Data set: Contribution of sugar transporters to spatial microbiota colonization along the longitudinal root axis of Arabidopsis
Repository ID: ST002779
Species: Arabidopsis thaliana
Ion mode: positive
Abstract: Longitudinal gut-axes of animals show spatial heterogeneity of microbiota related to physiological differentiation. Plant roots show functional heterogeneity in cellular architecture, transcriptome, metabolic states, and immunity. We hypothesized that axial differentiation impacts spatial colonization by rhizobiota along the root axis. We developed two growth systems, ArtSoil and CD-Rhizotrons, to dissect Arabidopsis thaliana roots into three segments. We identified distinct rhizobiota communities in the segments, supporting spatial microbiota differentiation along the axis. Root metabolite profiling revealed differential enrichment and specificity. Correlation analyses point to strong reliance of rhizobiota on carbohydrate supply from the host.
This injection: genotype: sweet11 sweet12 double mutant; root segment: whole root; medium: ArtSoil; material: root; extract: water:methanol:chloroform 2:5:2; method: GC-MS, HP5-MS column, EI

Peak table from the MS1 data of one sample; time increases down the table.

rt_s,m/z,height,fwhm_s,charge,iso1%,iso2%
1373,265.0,8.5e3,3,1,30,-
1373,279.0,7.8e3,2,-,-,-
1373,325.0,7.6e3,3,-,-,-
1373,205.0,6.6e3,3,-,-,-
1373,145.1,5.0e3,2,-,-,-
1373,461.0,3.2e3,2,-,-,-
1373,459.0,2.3e3,2,1,44,-
1373,477.0,1.6e3,2,1,36,-
1373,473.0,1.6e3,2,-,-,-
1373,399.0,5.6e3,2,1,38,-
1373,475.0,4.4e3,2,1,33,-
1373,206.1,4.0e3,4,-,-,-
1373,433.1,4.0e3,2,1,23,-
1373,489.1,3.7e3,2,1,50,-
1373,413.0,3.6e3,2,1,38,-
1373,577.2,3.5e3,2,1,57,-
1373,326.0,3.0e3,2,-,-,-
1373,353.0,2.9e3,3,-,-,-
1373,299.0,2.2e3,12,-,-,-
1373,340.0,2.2e3,2,-,-,-
1373,535.0,2.1e3,2,-,-,-
1373,443.1,2.0e3,2,-,-,-
1373,235.0,1.6e3,3,-,-,-
1373,487.0,1.6e3,3,-,-,-
1373,323.0,1.4e3,3,-,-,-
1373,384.9,1.4e3,2,-,-,-
1373,533.0,1.3e3,2,1,48,-
1373,312.9,1.3e3,6,-,-,-
1373,474.0,1.3e3,2,-,-,-
1373,250.9,2.6e3,4,-,-,-
1373,579.1,1.6e3,3,1,47,25
1373,491.0,1.4e3,2,-,-,-
1373,563.1,1.3e3,2,-,-,-
1373,536.0,1.3e3,2,-,-,-
1373,406.0,1.3e3,48,-,-,-
1373,194.0,1.6e3,28,-,-,-
1373,225.0,1.6e3,3,-,-,-
1374,103.9,1.3e3,14,-,-,-
1382,487.2,4.1e3,4,1,39,-
1383,297.1,8.0e3,2,1,24,-
